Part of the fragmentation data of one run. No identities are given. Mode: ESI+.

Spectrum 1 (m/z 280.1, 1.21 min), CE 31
262.1 999

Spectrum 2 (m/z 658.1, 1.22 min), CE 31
566.1 999 | 609.2 892 | 518.3 452 | 527.4 391 | 502.1 334 | 489.7 292 | 577.2 252 | 486.9 240 | 641.4 228 | 500.2 195 | 349.4 191 | 496.0 142 | 324.9 130 | 621.4 106

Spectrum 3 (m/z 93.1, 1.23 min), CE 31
75.2 999 | 57.1 75

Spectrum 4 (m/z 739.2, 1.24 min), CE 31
677.5 999 | 577.1 858 | 576.3 789 | 289.2 664 | 647.9 415 | 575.5 340 | 578.2 274 | 710.1 193 | 720.5 179 | 467.4 167 | 535.5 162 | 603.0 152 | 275.6 112 | 701.9 95 | 364.1 87

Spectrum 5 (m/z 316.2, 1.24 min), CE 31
137.2 999 | 154.1 931 | 298.1 135 | 119.1 33 | 280.2 22

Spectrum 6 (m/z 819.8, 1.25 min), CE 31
728.2 999 | 408.2 456 | 658.6 377 | 647.7 350 | 809.3 339 | 595.4 322 | 759.0 320 | 567.7 320 | 802.0 265 | 576.1 205 | 281.2 204 | 652.4 182 | 648.5 180 | 737.2 167 | 758.0 135 | 483.2 129 | 366.8 127 | 794.2 114 | 265.0 110 | 316.2 108 | 770.2 96 | 574.4 87 | 486.0 74 | 288.2 69 | 410.2 68 | 605.7 65 | 482.2 59

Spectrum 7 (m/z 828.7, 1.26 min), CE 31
648.7 999 | 486.5 539 | 810.5 539 | 325.0 222 | 811.2 157 | 682.4 113 | 572.6 100 | 747.4 69 | 650.1 59 | 620.5 38 | 487.1 37 | 576.5 37 | 442.3 34 | 680.1 33 | 337.8 24 | 712.9 23

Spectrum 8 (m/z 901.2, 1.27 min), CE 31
818.9 999 | 451.3 822 | 450.6 619 | 792.7 598 | 747.2 586 | 316.3 556 | 851.5 549 | 839.1 542 | 730.1 501 | 648.8 462 | 449.8 442 | 758.7 434 | 812.2 381 | 840.1 361 | 647.8 351 | 750.1 293 | 576.6 178 | 288.6 146

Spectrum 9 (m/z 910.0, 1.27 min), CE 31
720.5 999 | 336.0 844 | 343.9 779 | 706.7 754 | 578.4 743 | 360.9 726 | 693.5 475 | 542.4 470 | 432.2 380 | 800.4 316 | 584.5 248 | 465.7 217 | 524.8 201 | 262.1 154 | 450.8 153 | 739.6 138

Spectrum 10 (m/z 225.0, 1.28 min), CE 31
208.0 999

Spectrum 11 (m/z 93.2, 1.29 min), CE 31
75.1 999 | 57.2 138

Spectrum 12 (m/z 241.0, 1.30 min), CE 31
196.1 999 | 128.1 340 | 84.2 202 | 144.1 191 | 213.2 67 | 197.2 62 | 241.2 57 | 223.0 55 | 224.1 54 | 168.1 38 | 98.2 36 | 158.2 31 | 126.2 26 | 222.1 22

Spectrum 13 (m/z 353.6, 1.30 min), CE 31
156.1 999 | 336.2 268 | 337.2 138 | 335.1 136 | 343.9 122 | 282.2 114 | 308.0 88 | 221.0 88 | 223.1 76 | 225.2 73 | 237.3 69 | 293.2 60 | 312.2 56 | 318.3 54 | 344.6 52 | 168.2 51 | 330.9 47 | 317.3 46 | 287.8 44 | 329.8 43 | 110.2 43 | 208.1 42 | 187.1 40 | 240.1 39 | 262.3 37 | 319.2 35 | 101.9 32 | 275.2 31

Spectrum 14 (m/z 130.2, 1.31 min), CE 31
84.1 999 | 102.1 22

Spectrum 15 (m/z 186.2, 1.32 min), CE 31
169.2 999 | 140.2 168

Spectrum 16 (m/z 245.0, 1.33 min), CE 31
113.0 999

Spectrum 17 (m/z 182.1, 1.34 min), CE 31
165.0 999 | 136.1 257 | 166.1 20

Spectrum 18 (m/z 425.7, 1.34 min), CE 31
223.1 999 | 408.4 963 | 406.6 948 | 407.2 833 | 255.2 471 | 186.3 439 | 359.0 431 | 345.3 418 | 313.2 398 | 302.1 383 | 293.1 362 | 398.5 308 | 383.2 299 | 382.2 285 | 332.1 268 | 182.3 260 | 351.9 256 | 409.6 256 | 203.5 245 | 378.7 235 | 243.3 227 | 351.1 225 | 152.2 217 | 295.0 204 | 396.3 198 | 364.1 197 | 260.9 184 | 298.1 184

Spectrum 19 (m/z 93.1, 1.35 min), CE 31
75.1 999 | 57.1 141

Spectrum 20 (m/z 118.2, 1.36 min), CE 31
100.1 999 | 72.1 89 | 76.2 40 | 58.2 27

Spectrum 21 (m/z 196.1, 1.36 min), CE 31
178.0 999 | 196.0 280 | 164.0 52 | 179.1 51

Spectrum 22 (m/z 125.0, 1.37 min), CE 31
107.1 999 | 69.1 326 | 97.2 308 | 81.1 205 | 82.1 161 | 125.1 129 | 96.1 127 | 106.1 114 | 68.1 102 | 83.2 94 | 95.2 60 | 108.2 59 | 79.2 50 | 57.1 46 | 93.1 34 | 98.0 30 | 115.1 22 | 67.1 21

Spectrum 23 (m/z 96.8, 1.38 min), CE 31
79.1 999 | 69.1 834 | 55.2 284 | 97.1 172

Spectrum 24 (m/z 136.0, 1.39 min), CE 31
119.0 999 | 89.2 37 | 107.1 32

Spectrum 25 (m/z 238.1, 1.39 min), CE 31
220.1 999 | 194.1 238 | 221.1 96 | 192.1 90 | 178.1 47 | 202.1 27 | 195.2 23

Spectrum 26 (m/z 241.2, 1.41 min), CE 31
196.1 999 | 128.2 279 | 84.1 232 | 144.1 139 | 197.2 86 | 241.2 62 | 213.1 57 | 222.1 52 | 168.2 40 | 223.1 29 | 98.2 27 | 158.2 24 | 129.2 24

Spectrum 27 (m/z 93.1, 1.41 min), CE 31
75.1 999 | 57.1 104

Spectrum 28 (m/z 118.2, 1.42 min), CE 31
72.1 999 | 100.1 506

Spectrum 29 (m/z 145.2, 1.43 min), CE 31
85.1 999 | 127.1 605 | 99.2 78 | 86.1 60 | 103.2 46 | 126.2 21

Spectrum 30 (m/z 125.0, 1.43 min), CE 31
107.2 999 | 97.2 337 | 69.2 218 | 81.1 201 | 108.2 181 | 96.1 145 | 82.2 131 | 68.1 112 | 125.2 102 | 106.1 98 | 57.1 60 | 83.2 55 | 79.2 45 | 93.1 39 | 98.1 36 | 80.1 25 | 67.1 24 | 95.1 20

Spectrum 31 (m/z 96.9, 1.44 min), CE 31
79.2 999 | 69.2 869 | 55.1 461 | 68.3 128 | 76.2 120 | 67.1 100 | 97.1 25

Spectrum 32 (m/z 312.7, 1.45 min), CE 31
300.7 999 | 173.1 852 | 127.1 764 | 293.7 643 | 287.8 425 | 145.1 371 | 295.0 341 | 291.3 211 | 301.4 163 | 297.3 114 | 306.5 85 | 249.2 68 | 285.7 67 | 279.1 67 | 267.3 64 | 281.8 62 | 220.1 59 | 174.1 58 | 128.1 45 | 296.4 44 | 213.3 44 | 101.1 41 | 273.9 38 | 172.5 33 | 286.4 28 | 220.8 25 | 288.9 24 | 268.5 22

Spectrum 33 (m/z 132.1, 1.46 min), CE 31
86.2 999

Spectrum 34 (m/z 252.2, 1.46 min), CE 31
229.2 999 | 234.1 258 | 243.6 177 | 220.7 160 | 206.1 152 | 136.1 96 | 162.2 90 | 130.1 63 | 235.1 33 | 192.1 32

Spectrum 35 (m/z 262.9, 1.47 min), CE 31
132.2 999 | 231.0 143 | 245.0 95 | 216.1 63 | 173.1 54 | 243.9 49 | 217.2 41 | 86.2 40 | 187.0 37 | 203.2 21

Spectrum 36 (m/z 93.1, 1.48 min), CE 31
93.3 999 | 59.2 796

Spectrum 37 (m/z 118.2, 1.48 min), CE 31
72.1 999 | 100.1 177

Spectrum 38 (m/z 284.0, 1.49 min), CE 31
152.2 999

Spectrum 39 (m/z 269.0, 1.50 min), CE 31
137.2 999

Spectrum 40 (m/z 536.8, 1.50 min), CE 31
268.9 999 | 401.0 39

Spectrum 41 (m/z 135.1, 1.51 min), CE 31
89.2 999

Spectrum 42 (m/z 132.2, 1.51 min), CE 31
86.2 999

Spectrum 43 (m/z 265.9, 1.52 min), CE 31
191.1 999 | 251.0 731 | 132.1 707 | 135.2 324 | 234.1 283 | 219.1 249 | 247.1 244 | 192.1 188 | 248.0 187 | 175.9 173 | 220.2 155 | 190.1 121 | 233.5 105 | 237.1 85 | 122.2 84 | 249.1 79 | 189.5 65 | 222.3 58 | 143.9 57 | 131.2 52 | 224.2 48 | 256.6 42 | 221.1 40 | 238.2 40 | 206.1 36 | 205.0 34 | 193.2 33 | 228.5 32

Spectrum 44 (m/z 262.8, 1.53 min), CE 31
216.0 999 | 231.0 567 | 244.0 367 | 217.0 272 | 173.0 256 | 187.0 246 | 132.2 226 | 245.1 208 | 218.1 127 | 219.1 105 | 234.2 104 | 204.4 95 | 174.1 82 | 235.2 82 | 188.2 70 | 202.1 68 | 175.2 50 | 131.1 49 | 185.0 48 | 245.9 41 | 248.4 39 | 236.1 37 | 163.9 37 | 191.1 36 | 135.3 35 | 206.2 33 | 226.3 32 | 199.9 32

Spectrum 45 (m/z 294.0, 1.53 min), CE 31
276.2 999

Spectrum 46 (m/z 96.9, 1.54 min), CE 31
69.0 999

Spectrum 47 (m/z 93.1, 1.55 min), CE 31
75.1 999 | 57.2 93 | 93.3 21

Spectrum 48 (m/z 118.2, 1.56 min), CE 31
72.1 999 | 100.1 91

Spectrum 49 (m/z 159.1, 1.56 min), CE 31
99.2 999 | 100.1 638 | 141.0 196 | 117.1 104

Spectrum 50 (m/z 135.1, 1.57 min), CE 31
89.2 999

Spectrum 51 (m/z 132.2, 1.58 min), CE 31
86.3 999

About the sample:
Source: Rattus norvegicus
Instrument: Thermo Q Exactive Orbitrap
Sample: material: brain tissue; method: positive mode, reversed phase C18-PFP; chromatography: Reversed phase; ACE Excel 2 C18-PFP (100 x 2.1mm, 2um)
Title: Cocaine administration and withdrawal
Repository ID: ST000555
